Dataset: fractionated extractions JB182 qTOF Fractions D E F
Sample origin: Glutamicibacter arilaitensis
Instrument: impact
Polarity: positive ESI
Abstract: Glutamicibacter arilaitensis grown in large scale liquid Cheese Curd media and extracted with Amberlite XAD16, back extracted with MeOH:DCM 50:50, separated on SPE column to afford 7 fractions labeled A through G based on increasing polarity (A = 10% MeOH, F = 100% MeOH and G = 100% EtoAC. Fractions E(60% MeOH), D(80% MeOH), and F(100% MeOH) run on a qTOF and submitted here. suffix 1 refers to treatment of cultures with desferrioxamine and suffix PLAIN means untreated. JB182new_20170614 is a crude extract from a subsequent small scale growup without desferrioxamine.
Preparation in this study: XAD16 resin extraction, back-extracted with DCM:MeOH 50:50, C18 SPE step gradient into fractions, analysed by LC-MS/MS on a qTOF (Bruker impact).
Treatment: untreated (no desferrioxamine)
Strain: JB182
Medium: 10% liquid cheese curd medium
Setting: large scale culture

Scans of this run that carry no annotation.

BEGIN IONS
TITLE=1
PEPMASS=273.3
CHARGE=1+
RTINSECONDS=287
200.9 14
206.9 28
213.1 23
225.1 25
229.1 34
235.3 43
237.1 10
241.0 22
243.2 15
247.9 12
253.1 85
253.8 24
254.3 17
255.1 100
256.0 35
256.4 13
270.8 23
273.0 10
END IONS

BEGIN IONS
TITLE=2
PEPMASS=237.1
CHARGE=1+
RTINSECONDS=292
201.1 4
207.0 7
209.0 100
210.2 5
217.1 28
218.2 4
219.2 24
220.1 5
221.1 6
222.0 2
224.8 4
225.8 3
236.8 3
END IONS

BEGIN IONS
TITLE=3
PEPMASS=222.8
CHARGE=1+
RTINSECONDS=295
203.1 100
203.9 18
205.1 62
206.0 6
213.2 2
220.9 2
END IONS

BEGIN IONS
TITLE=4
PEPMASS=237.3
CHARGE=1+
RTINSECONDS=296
201.1 7
207.2 6
208.0 7
209.1 100
210.0 16
217.1 27
218.0 5
219.1 52
220.0 2
222.0 5
222.9 3
234.9 5
END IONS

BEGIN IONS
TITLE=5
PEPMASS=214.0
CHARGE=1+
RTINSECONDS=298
200.0 9
200.7 100
203.0 47
203.9 9
END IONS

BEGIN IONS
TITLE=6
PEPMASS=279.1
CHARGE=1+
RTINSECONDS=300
200.9 20
203.1 9
205.0 6
205.5 2
219.1 100
220.1 7
221.0 20
223.0 3
223.9 3
230.9 2
236.1 5
241.2 7
243.1 4
244.9 5
250.1 4
259.1 29
261.2 23
277.1 4
END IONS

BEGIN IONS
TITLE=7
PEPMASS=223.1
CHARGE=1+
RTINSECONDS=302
203.0 100
204.0 20
205.1 45
206.1 13
207.9 3
213.1 3
END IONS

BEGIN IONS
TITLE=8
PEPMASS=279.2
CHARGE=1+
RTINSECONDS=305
201.1 24
202.0 3
202.9 5
204.1 3
207.1 7
219.0 100
220.1 10
221.2 16
223.4 9
227.1 3
241.3 5
243.3 3
249.2 4
251.3 3
254.0 3
259.1 48
260.1 10
261.1 22
END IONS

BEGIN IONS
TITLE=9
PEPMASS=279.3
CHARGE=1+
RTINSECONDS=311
201.0 41
205.1 4
218.1 5
219.0 100
220.0 12
221.2 27
221.9 11
230.3 5
231.1 26
235.1 3
243.1 7
251.3 5
258.2 7
259.1 26
260.3 8
261.1 24
262.0 5
279.5 3
END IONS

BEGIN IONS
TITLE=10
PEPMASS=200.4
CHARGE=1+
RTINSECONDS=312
200.7 100
END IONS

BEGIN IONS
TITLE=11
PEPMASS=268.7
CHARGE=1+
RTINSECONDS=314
209.1 28
213.1 4
213.9 2
223.0 8
224.0 3
228.0 3
233.2 8
235.1 13
237.0 100
238.0 3
239.0 2
248.0 3
249.2 19
250.0 7
251.1 19
255.2 3
268.7 4
END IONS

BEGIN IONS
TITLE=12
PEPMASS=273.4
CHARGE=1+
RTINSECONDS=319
211.9 19
214.7 7
224.9 14
227.0 21
228.1 62
228.9 20
236.3 15
238.0 17
239.1 21
241.1 41
253.0 100
253.4 9
254.0 27
255.2 74
256.1 9
258.3 15
261.0 9
269.1 10
END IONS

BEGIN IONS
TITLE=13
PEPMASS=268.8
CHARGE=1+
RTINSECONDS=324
209.1 30
211.7 3
213.4 3
222.1 3
223.0 3
228.0 4
232.9 4
234.9 4
236.0 4
237.0 100
237.9 15
238.6 3
242.3 3
249.1 10
250.2 8
251.1 38
254.6 5
256.8 2
END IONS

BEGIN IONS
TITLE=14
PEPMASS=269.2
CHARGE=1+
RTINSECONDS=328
207.0 5
209.1 10
212.1 4
223.6 5
231.1 5
232.0 3
233.2 7
235.1 7
237.1 100
238.1 5
249.2 16
251.1 12
253.0 3
258.3 3
END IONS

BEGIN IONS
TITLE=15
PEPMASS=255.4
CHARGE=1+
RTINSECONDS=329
207.1 23
209.1 8
212.0 11
213.1 13
217.0 25
219.2 23
221.0 27
222.0 17
223.0 12
225.0 10
235.0 70
236.1 40
237.1 100
238.9 20
240.1 11
241.2 31
242.0 15
252.9 12
END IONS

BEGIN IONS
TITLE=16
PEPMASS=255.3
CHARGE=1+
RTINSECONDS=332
207.0 7
208.9 37
211.2 5
217.0 20
218.1 8
219.2 21
221.0 57
223.0 5
225.1 13
228.2 22
235.0 100
237.2 48
238.9 8
239.7 5
240.8 10
242.9 12
249.4 12
255.0 7
END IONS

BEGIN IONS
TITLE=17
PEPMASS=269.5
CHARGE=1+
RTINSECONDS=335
206.9 4
208.2 2
209.1 26
212.9 4
221.0 29
222.1 5
226.0 2
233.1 9
237.0 100
238.0 8
239.3 4
241.9 2
249.1 28
251.2 12
252.0 11
252.9 5
255.1 4
END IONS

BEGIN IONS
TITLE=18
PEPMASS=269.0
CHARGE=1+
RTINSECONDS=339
207.9 6
209.0 15
221.0 16
222.1 3
227.1 5
231.2 3
235.1 4
237.0 100
238.0 17
239.0 4
241.1 3
249.2 18
249.9 8
250.5 3
251.1 15
251.9 9
254.0 4
257.0 3
END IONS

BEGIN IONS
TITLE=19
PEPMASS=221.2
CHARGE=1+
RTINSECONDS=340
201.1 26
201.7 6
203.0 100
203.5 8
204.1 4
205.0 8
END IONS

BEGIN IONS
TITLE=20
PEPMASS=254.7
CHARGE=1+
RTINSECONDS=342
207.1 24
209.0 10
210.0 16
212.6 4
213.2 4
218.9 16
221.1 8
225.3 5
229.0 3
233.0 3
233.9 3
235.1 57
236.1 15
237.1 100
239.0 16
241.9 10
251.0 6
END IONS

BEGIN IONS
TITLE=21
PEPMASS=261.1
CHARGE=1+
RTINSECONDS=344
201.2 38
205.0 28
213.1 100
214.9 52
216.2 39
217.2 21
218.1 15
219.2 19
223.0 17
228.8 22
231.2 22
234.0 32
241.1 88
242.0 15
243.0 73
244.3 16
248.4 15
259.1 46
END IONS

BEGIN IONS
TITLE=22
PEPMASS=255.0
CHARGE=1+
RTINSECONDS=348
201.1 23
207.0 29
207.3 8
208.0 15
209.0 18
210.1 6
217.1 18
218.1 8
221.0 22
225.1 19
225.6 19
235.1 100
235.5 5
236.1 43
237.1 18
238.2 8
245.9 8
255.2 14
END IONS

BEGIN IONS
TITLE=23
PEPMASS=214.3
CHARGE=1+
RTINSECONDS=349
200.9 44
202.8 100
214.2 16
END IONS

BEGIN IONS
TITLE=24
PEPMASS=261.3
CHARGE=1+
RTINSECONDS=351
205.1 15
215.0 54
216.1 30
219.0 29
227.1 12
230.2 25
231.0 23
236.6 16
240.2 31
241.1 67
241.9 9
243.1 100
244.0 43
245.1 11
248.8 12
258.9 17
260.9 35
261.4 10
END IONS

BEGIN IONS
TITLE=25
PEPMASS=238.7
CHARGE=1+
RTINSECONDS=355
200.0 5
201.1 8
203.1 8
203.3 3
206.0 4
209.1 100
210.1 16
211.1 4
214.0 2
219.0 43
220.0 5
221.1 12
222.2 8
226.0 2
END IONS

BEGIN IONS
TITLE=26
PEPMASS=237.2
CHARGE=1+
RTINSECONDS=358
200.0 4
201.0 11
202.2 3
207.1 10
209.1 100
210.0 8
217.2 39
217.9 6
219.1 88
226.9 8
237.0 7
END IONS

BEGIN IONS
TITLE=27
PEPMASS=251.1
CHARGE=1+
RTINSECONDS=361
203.1 16
205.2 14
206.0 2
207.2 6
213.2 10
215.3 15
215.5 3
216.2 3
221.1 5
223.0 9
231.1 100
232.1 7
233.1 33
234.0 8
250.9 4
END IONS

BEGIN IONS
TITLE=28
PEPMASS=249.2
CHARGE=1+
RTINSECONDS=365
201.0 5
203.1 30
205.2 9
207.0 7
211.3 6
213.1 17
219.0 5
227.0 4
229.1 54
230.4 11
231.1 100
231.9 9
233.9 3
END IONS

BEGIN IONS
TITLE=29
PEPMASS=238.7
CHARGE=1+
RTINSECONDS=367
201.1 13
203.0 12
209.1 100
210.1 5
211.1 4
219.1 28
220.1 6
221.1 39
222.9 2
226.9 5
228.0 2
END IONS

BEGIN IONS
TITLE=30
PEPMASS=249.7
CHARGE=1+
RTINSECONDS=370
203.0 9
204.1 4
205.0 11
206.9 2
209.1 3
213.1 12
214.2 5
215.0 4
218.1 3
218.9 6
229.1 5
230.2 2
231.1 100
232.1 7
233.1 8
237.0 7
237.8 3
249.4 2
END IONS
